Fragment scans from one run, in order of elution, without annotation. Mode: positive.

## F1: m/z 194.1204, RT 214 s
| m/z | int |
| ----- | ----- |
| 84.9564 | 91 |
| 106.0636 | 96 |
| 107.0494 | 873 |
| 118.0389 | 70 |
| 119.0487 | 107 |
| 135.0451 | 999 |
| 160.9962 | 74 |
| 170.9156 | 107 |
| 176.0553 | 70 |
| 181.0723 | 81 |
| 186.9323 | 87 |
| 190.9569 | 80 |
| 192.1006 | 113 |
| 194.1165 | 118 |

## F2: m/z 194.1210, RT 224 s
| m/z | int |
| ----- | ----- |
| 98.0604 | 102 |
| 106.0676 | 46 |
| 107.0490 | 312 |
| 108.0540 | 57 |
| 109.0672 | 39 |
| 111.0438 | 44 |
| 117.0341 | 46 |
| 122.0059 | 40 |
| 134.9457 | 58 |
| 135.0440 | 999 |
| 150.9487 | 53 |
| 153.0641 | 50 |
| 188.9232 | 39 |
| 189.9979 | 40 |

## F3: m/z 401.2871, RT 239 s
| m/z | int |
| ----- | ----- |
| 101.0252 | 63 |
| 128.9545 | 134 |
| 132.9843 | 86 |
| 203.0667 | 102 |
| 225.9495 | 70 |
| 227.2723 | 64 |
| 271.9177 | 76 |
| 276.1652 | 71 |
| 305.9272 | 95 |
| 307.9946 | 64 |
| 331.2174 | 63 |
| 351.2289 | 82 |
| 356.8690 | 64 |
| 401.2864 | 999 |

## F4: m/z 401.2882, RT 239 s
| m/z | int |
| ----- | ----- |
| 84.0826 | 91 |
| 100.9441 | 87 |
| 119.9545 | 100 |
| 220.8726 | 87 |
| 271.1224 | 125 |
| 287.1089 | 83 |
| 301.9159 | 76 |
| 307.9541 | 81 |
| 315.1835 | 83 |
| 359.1422 | 77 |
| 371.9720 | 77 |
| 398.3345 | 98 |
| 399.3476 | 196 |
| 401.2889 | 999 |

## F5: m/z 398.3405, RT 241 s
| m/z | int |
| ----- | ----- |
| 82.9409 | 72 |
| 98.9911 | 81 |
| 107.0841 | 84 |
| 133.9721 | 63 |
| 194.9408 | 67 |
| 206.9305 | 69 |
| 222.8654 | 76 |
| 246.1310 | 57 |
| 271.9333 | 63 |
| 276.9746 | 58 |
| 294.8820 | 61 |
| 321.6584 | 90 |
| 322.8969 | 70 |
| 398.3414 | 999 |

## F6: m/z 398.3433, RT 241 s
| m/z | int |
| ----- | ----- |
| 115.9592 | 121 |
| 116.9574 | 116 |
| 129.0698 | 65 |
| 133.9676 | 80 |
| 137.0771 | 114 |
| 192.0359 | 67 |
| 221.1078 | 75 |
| 245.9348 | 101 |
| 269.0835 | 80 |
| 312.9399 | 65 |
| 313.9368 | 77 |
| 336.1682 | 77 |
| 350.2017 | 73 |
| 398.3417 | 999 |

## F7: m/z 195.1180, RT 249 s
| m/z | int |
| ----- | ----- |
| 84.9619 | 111 |
| 91.0557 | 67 |
| 98.9874 | 74 |
| 107.0488 | 265 |
| 108.0506 | 67 |
| 123.0870 | 59 |
| 135.0427 | 999 |
| 138.9553 | 69 |
| 140.9312 | 72 |
| 141.9681 | 77 |
| 148.0844 | 69 |
| 151.0513 | 74 |
| 152.0677 | 104 |
| 182.9311 | 63 |

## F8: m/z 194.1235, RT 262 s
| m/z | int |
| ----- | ----- |
| 87.0800 | 49 |
| 98.9775 | 49 |
| 107.0490 | 445 |
| 108.0549 | 58 |
| 121.0439 | 76 |
| 126.1132 | 44 |
| 133.0622 | 56 |
| 133.1037 | 50 |
| 134.8280 | 42 |
| 135.0449 | 999 |
| 136.0446 | 103 |
| 150.0893 | 72 |
| 169.9543 | 44 |
| 170.0162 | 42 |

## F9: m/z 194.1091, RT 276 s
| m/z | int |
| ----- | ----- |
| 95.0499 | 44 |
| 99.0643 | 69 |
| 105.9547 | 56 |
| 107.0478 | 364 |
| 108.0525 | 77 |
| 112.0050 | 76 |
| 120.0825 | 57 |
| 121.0759 | 47 |
| 135.0443 | 999 |
| 151.0992 | 86 |
| 177.0540 | 72 |

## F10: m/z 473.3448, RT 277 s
| m/z | int |
| ----- | ----- |
| 87.0461 | 82 |
| 200.9566 | 117 |
| 206.9266 | 80 |
| 213.1242 | 84 |
| 229.0483 | 66 |
| 258.1398 | 68 |
| 276.8520 | 65 |
| 322.8937 | 66 |
| 330.1442 | 84 |
| 336.8465 | 82 |
| 338.8623 | 80 |
| 341.1008 | 113 |
| 416.9643 | 70 |
| 473.3440 | 999 |

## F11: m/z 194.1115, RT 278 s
| m/z | int |
| ----- | ----- |
| 81.0679 | 89 |
| 91.0533 | 43 |
| 98.0614 | 46 |
| 107.0488 | 488 |
| 111.0581 | 134 |
| 127.9555 | 60 |
| 135.0451 | 999 |
| 140.9770 | 79 |
| 147.0127 | 35 |
| 163.0367 | 86 |
| 167.0678 | 48 |
| 178.1173 | 78 |

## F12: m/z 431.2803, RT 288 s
| m/z | int |
| ----- | ----- |
| 90.9762 | 64 |
| 202.9695 | 66 |
| 204.8821 | 61 |
| 215.1357 | 71 |
| 250.9980 | 56 |
| 263.9658 | 85 |
| 284.9162 | 80 |
| 288.9590 | 68 |
| 325.1547 | 58 |
| 328.9451 | 76 |
| 362.9237 | 61 |
| 369.1401 | 109 |
| 429.2657 | 148 |
| 431.2773 | 999 |

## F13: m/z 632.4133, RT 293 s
| m/z | int |
| ----- | ----- |
| 355.2645 | 999 |
| 356.2678 | 242 |
| 357.2709 | 36 |
| 373.2727 | 168 |
| 374.2740 | 39 |
| 410.2567 | 26 |
| 429.2309 | 34 |
| 431.2779 | 171 |
| 432.2816 | 66 |
| 447.2420 | 214 |
| 448.2447 | 46 |
| 465.2524 | 232 |
| 466.2584 | 57 |
| 483.2639 | 64 |

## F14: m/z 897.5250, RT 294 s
| m/z | int |
| ----- | ----- |
| 116.0704 | 40 |
| 226.9463 | 23 |
| 363.1451 | 25 |
| 431.2764 | 43 |
| 453.2591 | 129 |
| 454.2583 | 40 |
| 465.2517 | 51 |
| 489.2357 | 999 |
| 490.2428 | 187 |
| 491.2374 | 203 |
| 492.2365 | 60 |
| 606.3629 | 23 |
| 690.2945 | 27 |
| 757.4327 | 24 |

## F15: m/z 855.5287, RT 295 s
| m/z | int |
| ----- | ----- |
| 86.0959 | 113 |
| 181.0981 | 66 |
| 355.2654 | 79 |
| 431.2719 | 103 |
| 432.2821 | 78 |
| 447.2466 | 423 |
| 453.2643 | 70 |
| 465.2553 | 659 |
| 466.2596 | 65 |
| 483.2551 | 105 |
| 484.2733 | 94 |
| 597.2957 | 72 |
| 651.3851 | 82 |
| 855.5283 | 999 |

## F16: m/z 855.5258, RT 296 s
| m/z | int |
| ----- | ----- |
| 445.1917 | 90 |
| 447.2412 | 427 |
| 448.2344 | 70 |
| 465.2576 | 350 |
| 466.2556 | 109 |
| 467.2503 | 142 |
| 483.2599 | 116 |
| 525.0972 | 67 |
| 590.1741 | 63 |
| 671.9005 | 68 |
| 722.5558 | 62 |
| 732.9113 | 58 |
| 769.9464 | 59 |
| 855.5287 | 999 |

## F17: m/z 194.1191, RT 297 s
| m/z | int |
| ----- | ----- |
| 78.0413 | 60 |
| 107.0474 | 338 |
| 108.0537 | 105 |
| 118.0601 | 71 |
| 128.9334 | 44 |
| 135.0435 | 999 |
| 137.0504 | 84 |
| 149.0440 | 58 |
| 166.0079 | 96 |
| 176.0746 | 65 |

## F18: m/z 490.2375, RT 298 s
| m/z | int |
| ----- | ----- |
| 80.9474 | 734 |
| 90.9757 | 186 |
| 159.1105 | 159 |
| 195.0511 | 150 |
| 220.9339 | 178 |
| 429.2306 | 566 |
| 432.2832 | 290 |
| 433.2393 | 233 |
| 447.2450 | 911 |
| 448.2484 | 161 |
| 453.2479 | 495 |
| 454.2695 | 189 |
| 465.2549 | 999 |
| 466.2532 | 238 |

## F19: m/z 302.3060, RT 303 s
| m/z | int |
| ----- | ----- |
| 80.9495 | 73 |
| 85.1065 | 128 |
| 88.0769 | 176 |
| 102.0893 | 73 |
| 106.0812 | 88 |
| 139.0002 | 63 |
| 141.9618 | 69 |
| 174.9006 | 92 |
| 178.8844 | 82 |
| 200.9357 | 54 |
| 218.1601 | 69 |
| 220.8651 | 56 |
| 284.2967 | 109 |
| 302.3093 | 999 |

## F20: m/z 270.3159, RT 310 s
| m/z | int |
| ----- | ----- |
| 99.9516 | 77 |
| 120.0785 | 94 |
| 121.0681 | 103 |
| 137.0918 | 103 |
| 138.0207 | 150 |
| 150.9882 | 79 |
| 157.0165 | 81 |
| 159.1890 | 83 |
| 186.2223 | 605 |
| 187.2165 | 92 |
| 242.0110 | 68 |
| 243.1104 | 77 |
| 249.0585 | 62 |
| 270.3133 | 999 |

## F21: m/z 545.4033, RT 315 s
| m/z | int |
| ----- | ----- |
| 128.9497 | 84 |
| 158.9273 | 77 |
| 194.9365 | 75 |
| 235.0748 | 100 |
| 267.9859 | 98 |
| 268.9070 | 91 |
| 298.9441 | 100 |
| 314.2044 | 84 |
| 320.8795 | 102 |
| 328.2442 | 77 |
| 332.8132 | 89 |
| 345.8005 | 79 |
| 499.1252 | 93 |
| 545.4001 | 999 |

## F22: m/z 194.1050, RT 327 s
| m/z | int |
| ----- | ----- |
| 77.0397 | 83 |
| 89.0330 | 54 |
| 98.0599 | 64 |
| 105.0737 | 57 |
| 107.0491 | 599 |
| 108.0525 | 126 |
| 113.9389 | 56 |
| 118.9163 | 56 |
| 121.0964 | 61 |
| 135.0451 | 999 |
| 149.0578 | 81 |
| 150.0910 | 59 |
| 164.0724 | 78 |
| 173.0209 | 67 |

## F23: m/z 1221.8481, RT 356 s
| m/z | int |
| ----- | ----- |
| 432.2570 | 17 |
| 437.2635 | 546 |
| 438.2661 | 146 |
| 455.2982 | 13 |
| 823.5341 | 30 |
| 824.5380 | 131 |
| 825.5469 | 102 |
| 826.5423 | 30 |
| 827.5341 | 27 |
| 828.5598 | 17 |
| 829.5581 | 999 |
| 830.5606 | 520 |
| 831.5647 | 153 |
| 832.5628 | 23 |

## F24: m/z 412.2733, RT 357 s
| m/z | int |
| ----- | ----- |
| 105.0697 | 80 |
| 109.0991 | 70 |
| 135.1180 | 89 |
| 209.1571 | 103 |
| 211.1487 | 120 |
| 221.1520 | 155 |
| 229.1945 | 87 |
| 247.1751 | 119 |
| 263.2032 | 102 |
| 321.2551 | 82 |
| 339.2754 | 76 |
| 357.2801 | 999 |
| 358.2821 | 334 |
| 401.1905 | 72 |

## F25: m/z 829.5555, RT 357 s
| m/z | int |
| ----- | ----- |
| 184.0714 | 46 |
| 357.2761 | 36 |
| 362.2495 | 38 |
| 416.2796 | 87 |
| 435.1474 | 27 |
| 435.2398 | 27 |
| 436.2738 | 165 |
| 437.1937 | 222 |
| 437.2656 | 999 |
| 438.2006 | 93 |
| 438.2654 | 251 |
| 439.2428 | 30 |
| 618.8950 | 38 |
| 829.5561 | 254 |

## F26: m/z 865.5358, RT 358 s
| m/z | int |
| ----- | ----- |
| 80.9485 | 114 |
| 129.1026 | 34 |
| 302.1033 | 34 |
| 437.2660 | 257 |
| 438.2734 | 70 |
| 471.2244 | 49 |
| 473.2393 | 999 |
| 474.2421 | 279 |
| 475.2405 | 456 |
| 475.3064 | 52 |
| 476.2392 | 106 |
| 505.2480 | 61 |
| 633.6675 | 53 |
| 657.3369 | 33 |

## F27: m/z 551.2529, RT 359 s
| m/z | int |
| ----- | ----- |
| 140.0681 | 177 |
| 155.0782 | 49 |
| 376.8461 | 46 |
| 411.1548 | 55 |
| 415.2797 | 125 |
| 432.2481 | 42 |
| 433.2750 | 43 |
| 437.2634 | 999 |
| 438.2688 | 415 |
| 449.2611 | 46 |
| 455.2709 | 65 |
| 505.2513 | 151 |
| 549.1630 | 43 |
| 549.2037 | 47 |

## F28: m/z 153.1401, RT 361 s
| m/z | int |
| ----- | ----- |
| 85.0768 | 85 |
| 96.0809 | 174 |
| 99.0896 | 99 |
| 105.0675 | 97 |
| 107.0501 | 81 |
| 110.0340 | 70 |
| 112.0384 | 64 |
| 112.0959 | 46 |
| 116.0534 | 87 |
| 138.1154 | 79 |
| 153.1389 | 999 |

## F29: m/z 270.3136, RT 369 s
| m/z | int |
| ----- | ----- |
| 85.1025 | 80 |
| 88.0742 | 53 |
| 90.0535 | 63 |
| 151.0717 | 98 |
| 186.2236 | 248 |
| 217.0517 | 91 |
| 222.1337 | 45 |
| 245.0865 | 63 |
| 255.0876 | 53 |
| 255.1141 | 80 |
| 270.3150 | 999 |

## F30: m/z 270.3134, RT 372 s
| m/z | int |
| ----- | ----- |
| 85.0948 | 223 |
| 102.1253 | 269 |
| 107.0825 | 171 |
| 128.9533 | 166 |
| 186.2247 | 999 |
| 187.2195 | 223 |
| 237.1050 | 104 |

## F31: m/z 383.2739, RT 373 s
| m/z | int |
| ----- | ----- |
| 169.0818 | 78 |
| 177.0152 | 107 |
| 179.0652 | 80 |
| 184.9764 | 89 |
| 203.9971 | 85 |
| 235.1752 | 76 |
| 253.1359 | 143 |
| 257.1119 | 121 |
| 262.9597 | 60 |
| 312.3163 | 76 |
| 317.2057 | 83 |
| 379.9226 | 60 |
| 383.2762 | 999 |

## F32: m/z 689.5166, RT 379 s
| m/z | int |
| ----- | ----- |
| 128.9518 | 53 |
| 184.0409 | 39 |
| 200.9519 | 61 |
| 226.9515 | 51 |
| 255.1900 | 38 |
| 262.1831 | 44 |
| 264.9279 | 66 |
| 288.9167 | 40 |
| 329.2117 | 62 |
| 383.2717 | 45 |
| 400.9835 | 37 |
| 489.1441 | 54 |
| 628.0868 | 37 |
| 689.5168 | 999 |

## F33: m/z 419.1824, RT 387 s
| m/z | int |
| ----- | ----- |
| 86.0945 | 56 |
| 120.9635 | 72 |
| 146.9798 | 159 |
| 158.9641 | 120 |
| 203.0466 | 86 |
| 216.9172 | 63 |
| 221.0561 | 118 |
| 239.1760 | 74 |
| 286.1139 | 72 |
| 321.1480 | 125 |
| 416.2980 | 63 |
| 419.1859 | 999 |

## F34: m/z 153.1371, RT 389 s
| m/z | int |
| ----- | ----- |
| 78.9860 | 83 |
| 96.0560 | 71 |
| 98.0860 | 153 |
| 108.0865 | 114 |
| 124.1013 | 64 |
| 125.1059 | 187 |
| 126.1100 | 66 |
| 135.0972 | 49 |
| 153.1386 | 999 |

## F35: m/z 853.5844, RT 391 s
| m/z | int |
| ----- | ----- |
| 86.0951 | 92 |
| 128.9532 | 169 |
| 184.0787 | 169 |
| 200.9511 | 263 |
| 238.9955 | 104 |
| 239.9999 | 92 |
| 294.9244 | 120 |
| 310.9273 | 157 |
| 365.1669 | 110 |
| 374.9043 | 88 |
| 378.9131 | 235 |
| 451.9319 | 112 |
| 506.8629 | 120 |
| 853.5811 | 999 |

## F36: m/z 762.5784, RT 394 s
| m/z | int |
| ----- | ----- |
| 184.0730 | 999 |
| 184.8908 | 456 |
| 226.9542 | 428 |
| 228.9548 | 263 |
| 281.9966 | 228 |
| 332.8639 | 314 |
| 336.9275 | 240 |
| 352.9312 | 240 |
| 362.9198 | 303 |
| 624.9739 | 251 |
| 654.6860 | 234 |
| 655.2292 | 320 |
| 693.4446 | 263 |
| 762.5784 | 924 |

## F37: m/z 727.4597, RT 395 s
| m/z | int |
| ----- | ----- |
| 90.9759 | 133 |
| 184.8966 | 83 |
| 226.9502 | 94 |
| 252.8790 | 99 |
| 264.2652 | 88 |
| 320.8557 | 115 |
| 388.8352 | 81 |
| 388.8681 | 87 |
| 404.8331 | 74 |
| 415.7786 | 74 |
| 477.1868 | 76 |
| 542.4937 | 72 |
| 545.0798 | 79 |
| 727.4583 | 999 |

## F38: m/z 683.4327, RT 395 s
| m/z | int |
| ----- | ----- |
| 134.9988 | 58 |
| 158.9620 | 78 |
| 216.9386 | 57 |
| 248.2477 | 68 |
| 273.0206 | 68 |
| 273.1447 | 57 |
| 294.8605 | 56 |
| 356.0759 | 115 |
| 382.3259 | 60 |
| 400.0096 | 54 |
| 415.2599 | 54 |
| 464.7541 | 60 |
| 527.3594 | 65 |
| 683.4355 | 999 |

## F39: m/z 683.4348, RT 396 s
| m/z | int |
| ----- | ----- |
| 158.9637 | 70 |
| 192.9233 | 72 |
| 200.9639 | 130 |
| 216.9177 | 139 |
| 296.9799 | 90 |
| 303.0116 | 85 |
| 320.9533 | 67 |
| 351.1934 | 72 |
| 388.8583 | 68 |
| 408.9639 | 67 |
| 409.2544 | 74 |
| 479.1945 | 88 |
| 680.4670 | 67 |
| 683.4346 | 999 |

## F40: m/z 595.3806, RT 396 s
| m/z | int |
| ----- | ----- |
| 126.0701 | 79 |
| 148.9583 | 45 |
| 158.9666 | 63 |
| 184.8890 | 94 |
| 214.0680 | 63 |
| 252.8809 | 199 |
| 264.2638 | 62 |
| 283.2672 | 72 |
| 320.8654 | 79 |
| 380.8214 | 52 |
| 426.7664 | 46 |
| 482.7542 | 58 |
| 549.3145 | 72 |
| 595.3847 | 999 |

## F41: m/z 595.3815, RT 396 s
| m/z | int |
| ----- | ----- |
| 90.9810 | 53 |
| 123.0398 | 46 |
| 184.8861 | 61 |
| 185.8948 | 51 |
| 214.0585 | 47 |
| 214.1163 | 53 |
| 252.8770 | 106 |
| 299.8297 | 51 |
| 312.3303 | 63 |
| 324.2133 | 49 |
| 448.8194 | 45 |
| 536.3275 | 51 |
| 592.4198 | 64 |
| 595.3813 | 999 |

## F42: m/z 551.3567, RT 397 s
| m/z | int |
| ----- | ----- |
| 120.9841 | 114 |
| 123.0392 | 70 |
| 123.1165 | 80 |
| 125.0607 | 95 |
| 148.0818 | 66 |
| 162.9395 | 70 |
| 244.8692 | 73 |
| 315.1945 | 71 |
| 319.1330 | 70 |
| 345.2463 | 143 |
| 465.2681 | 80 |
| 466.2433 | 71 |
| 549.4801 | 87 |
| 551.3553 | 999 |

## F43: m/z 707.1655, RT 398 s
| m/z | int |
| ----- | ----- |
| 83.0592 | 249 |
| 145.1025 | 103 |
| 158.9647 | 195 |
| 187.0794 | 77 |
| 200.9496 | 88 |
| 262.8655 | 77 |
| 300.9231 | 105 |
| 302.8625 | 105 |
| 310.8409 | 148 |
| 325.1717 | 135 |
| 368.8850 | 88 |
| 501.1412 | 94 |
| 506.6816 | 118 |
| 707.1678 | 999 |

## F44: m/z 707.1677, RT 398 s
| m/z | int |
| ----- | ----- |
| 128.9545 | 85 |
| 133.0899 | 99 |
| 184.0727 | 127 |
| 200.9496 | 218 |
| 234.9234 | 155 |
| 252.8742 | 77 |
| 270.9246 | 93 |
| 336.9284 | 77 |
| 371.2900 | 77 |
| 436.8965 | 85 |
| 458.9357 | 81 |
| 590.2975 | 75 |
| 704.3837 | 119 |
| 707.1661 | 999 |

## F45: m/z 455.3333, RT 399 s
| m/z | int |
| ----- | ----- |
| 90.9767 | 26 |
| 91.0546 | 37 |
| 122.9372 | 21 |
| 141.9592 | 29 |
| 147.0997 | 39 |
| 167.1356 | 22 |
| 184.8907 | 105 |
| 185.8896 | 50 |
| 221.0890 | 34 |
| 252.8754 | 111 |
| 317.2052 | 56 |
| 362.2727 | 26 |
| 385.1761 | 21 |
| 455.3321 | 999 |

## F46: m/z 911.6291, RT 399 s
| m/z | int |
| ----- | ----- |
| 135.0011 | 89 |
| 184.8862 | 83 |
| 226.9473 | 122 |
| 266.9915 | 83 |
| 354.8264 | 87 |
| 376.9358 | 83 |
| 377.2441 | 87 |
| 433.0682 | 103 |
| 616.1091 | 80 |
| 621.0698 | 87 |
| 659.8290 | 93 |
| 781.4953 | 87 |
| 788.5557 | 89 |
| 911.6270 | 999 |

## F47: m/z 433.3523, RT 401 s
| m/z | int |
| ----- | ----- |
| 80.9497 | 77 |
| 90.9757 | 999 |
| 158.9628 | 984 |
| 163.0030 | 108 |
| 182.8975 | 86 |
| 184.8937 | 329 |
| 185.8883 | 96 |
| 193.9303 | 84 |
| 223.0946 | 98 |
| 226.9547 | 103 |
| 252.8745 | 276 |
| 269.0033 | 101 |
| 357.2837 | 89 |
| 431.2935 | 74 |

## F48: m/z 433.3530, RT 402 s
| m/z | int |
| ----- | ----- |
| 90.9755 | 928 |
| 91.9808 | 103 |
| 128.9531 | 106 |
| 138.0640 | 106 |
| 145.1219 | 100 |
| 158.9636 | 999 |
| 159.9681 | 114 |
| 184.8902 | 869 |
| 252.8805 | 174 |
| 269.2465 | 133 |
| 294.1317 | 95 |
| 300.1305 | 138 |
| 430.3318 | 236 |
| 431.3157 | 171 |

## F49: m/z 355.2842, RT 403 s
| m/z | int |
| ----- | ----- |
| 77.0080 | 64 |
| 78.9832 | 50 |
| 82.0758 | 43 |
| 99.0235 | 43 |
| 103.0177 | 67 |
| 120.0848 | 62 |
| 133.0679 | 117 |
| 147.1192 | 72 |
| 184.8886 | 58 |
| 222.9062 | 46 |
| 226.9439 | 44 |
| 244.8701 | 55 |
| 275.2041 | 62 |
| 355.2809 | 999 |

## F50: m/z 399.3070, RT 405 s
| m/z | int |
| ----- | ----- |
| 104.1063 | 72 |
| 104.9919 | 93 |
| 128.9610 | 66 |
| 184.0676 | 151 |
| 228.1477 | 48 |
| 259.0565 | 72 |
| 331.2212 | 123 |
| 399.3054 | 999 |

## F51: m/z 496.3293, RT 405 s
| m/z | int |
| ----- | ----- |
| 83.0626 | 94 |
| 90.9760 | 716 |
| 128.9527 | 101 |
| 157.0284 | 105 |
| 158.9634 | 866 |
| 165.0121 | 81 |
| 197.1279 | 114 |
| 226.9509 | 744 |
| 307.2191 | 81 |
| 309.2554 | 154 |
| 343.2185 | 103 |
| 462.3532 | 90 |
| 494.5741 | 109 |
| 496.3302 | 999 |

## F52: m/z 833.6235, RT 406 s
| m/z | int |
| ----- | ----- |
| 86.0961 | 48 |
| 146.9787 | 70 |
| 158.9630 | 71 |
| 184.0739 | 999 |
| 200.9521 | 57 |
| 226.9519 | 202 |
| 227.9589 | 40 |
| 250.8835 | 44 |
| 294.9350 | 49 |
| 331.2231 | 42 |
| 362.9239 | 40 |
| 430.9122 | 58 |
| 654.6124 | 133 |
| 778.6006 | 164 |

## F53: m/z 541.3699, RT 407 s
| m/z | int |
| ----- | ----- |
| 90.9763 | 150 |
| 174.9473 | 88 |
| 184.8874 | 263 |
| 186.8945 | 102 |
| 200.9536 | 999 |
| 242.8449 | 95 |
| 252.8811 | 287 |
| 256.2743 | 122 |
| 282.2831 | 122 |
| 291.8500 | 102 |
| 318.7241 | 88 |
| 337.0687 | 99 |
| 401.3092 | 108 |
| 541.3680 | 212 |

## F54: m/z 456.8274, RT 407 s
| m/z | int |
| ----- | ----- |
| 94.0279 | 372 |
| 162.9446 | 200 |
| 177.1664 | 191 |
| 184.8886 | 999 |
| 185.8926 | 154 |
| 202.8992 | 150 |
| 205.0691 | 241 |
| 224.8788 | 136 |
| 234.2090 | 123 |
| 282.2780 | 168 |
| 330.9509 | 145 |
| 338.8778 | 132 |
| 417.3412 | 191 |
| 441.1738 | 136 |

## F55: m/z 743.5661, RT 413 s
| m/z | int |
| ----- | ----- |
| 90.9755 | 94 |
| 117.0924 | 68 |
| 138.1013 | 79 |
| 184.0851 | 86 |
| 184.8892 | 107 |
| 200.9512 | 529 |
| 226.9488 | 92 |
| 264.9295 | 96 |
| 268.9425 | 121 |
| 336.9229 | 238 |
| 404.7461 | 67 |
| 404.9162 | 69 |
| 425.8020 | 74 |
| 743.5650 | 999 |

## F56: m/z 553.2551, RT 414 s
| m/z | int |
| ----- | ----- |
| 90.9765 | 40 |
| 146.9154 | 33 |
| 158.9626 | 142 |
| 184.8884 | 75 |
| 226.9489 | 45 |
| 284.8132 | 65 |
| 298.3478 | 34 |
| 405.1860 | 31 |
| 421.1812 | 35 |
| 537.4058 | 31 |
| 550.6257 | 312 |
| 551.4118 | 35 |
| 551.6330 | 129 |
| 553.2550 | 999 |

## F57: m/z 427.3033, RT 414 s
| m/z | int |
| ----- | ----- |
| 90.9762 | 551 |
| 91.9809 | 62 |
| 120.0876 | 60 |
| 140.0624 | 57 |
| 158.9642 | 388 |
| 173.0084 | 56 |
| 185.8867 | 63 |
| 195.0963 | 71 |
| 222.9780 | 77 |
| 226.9521 | 167 |
| 256.2636 | 88 |
| 263.2152 | 71 |
| 411.1227 | 59 |
| 427.3055 | 999 |

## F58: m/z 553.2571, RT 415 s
| m/z | int |
| ----- | ----- |
| 80.9465 | 38 |
| 89.0364 | 27 |
| 184.8823 | 38 |
| 226.9517 | 61 |
| 246.0394 | 24 |
| 312.3096 | 22 |
| 354.2629 | 24 |
| 419.1836 | 95 |
| 420.1825 | 43 |
| 495.3522 | 23 |
| 550.6272 | 184 |
| 551.3662 | 37 |
| 551.6276 | 77 |
| 553.2592 | 999 |

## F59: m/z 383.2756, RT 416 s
| m/z | int |
| ----- | ----- |
| 90.9729 | 77 |
| 125.0602 | 69 |
| 138.0679 | 66 |
| 184.9740 | 80 |
| 193.0897 | 44 |
| 211.0922 | 77 |
| 251.1253 | 102 |
| 255.1202 | 71 |
| 303.3062 | 77 |
| 313.1140 | 71 |
| 323.3350 | 60 |
| 356.1494 | 47 |
| 383.2770 | 999 |

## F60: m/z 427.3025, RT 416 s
| m/z | int |
| ----- | ----- |
| 90.9770 | 999 |
| 133.1036 | 64 |
| 145.0762 | 60 |
| 158.9652 | 557 |
| 167.1089 | 64 |
| 181.1046 | 53 |
| 184.8891 | 211 |
| 189.0149 | 50 |
| 226.9515 | 100 |
| 252.8870 | 64 |
| 301.1377 | 61 |
| 316.1211 | 89 |
| 425.2882 | 170 |
| 427.3024 | 474 |

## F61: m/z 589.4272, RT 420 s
| m/z | int |
| ----- | ----- |
| 83.0614 | 364 |
| 90.9750 | 118 |
| 163.0694 | 88 |
| 252.8728 | 336 |
| 284.8994 | 93 |
| 320.8633 | 172 |
| 352.8349 | 81 |
| 386.8659 | 81 |
| 424.2674 | 83 |
| 508.2663 | 85 |
| 521.2529 | 106 |
| 558.0039 | 81 |
| 587.5391 | 129 |
| 589.4299 | 999 |

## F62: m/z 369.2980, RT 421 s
| m/z | int |
| ----- | ----- |
| 81.0710 | 57 |
| 86.0598 | 74 |
| 86.0955 | 102 |
| 107.9643 | 83 |
| 114.0969 | 69 |
| 121.1071 | 86 |
| 132.1013 | 130 |
| 167.0464 | 75 |
| 185.8911 | 149 |
| 252.8714 | 104 |
| 285.0008 | 61 |
| 320.9762 | 68 |
| 367.2135 | 58 |
| 369.2954 | 999 |

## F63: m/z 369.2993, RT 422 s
| m/z | int |
| ----- | ----- |
| 86.0972 | 201 |
| 128.9530 | 52 |
| 132.1019 | 38 |
| 133.1043 | 69 |
| 162.9996 | 56 |
| 175.0347 | 46 |
| 184.8906 | 340 |
| 202.9025 | 33 |
| 301.2191 | 44 |
| 313.2309 | 45 |
| 335.1552 | 50 |
| 365.7141 | 31 |
| 369.2983 | 999 |

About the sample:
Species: Bacteroides caccae
MS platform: maXis
Preparation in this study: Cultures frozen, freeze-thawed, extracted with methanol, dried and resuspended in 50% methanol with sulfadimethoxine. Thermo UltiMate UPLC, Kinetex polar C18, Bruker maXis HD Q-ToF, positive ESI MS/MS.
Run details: strain: Bacteroides caccae CL03T12C61; time: 72 h anaerobic incubation; method: polar C18 reverse phase, positive ESI, maXis Q-ToF; extract: methanol; material: bacterial culture; medium: reinforced clostridial medium with bile salts
Study: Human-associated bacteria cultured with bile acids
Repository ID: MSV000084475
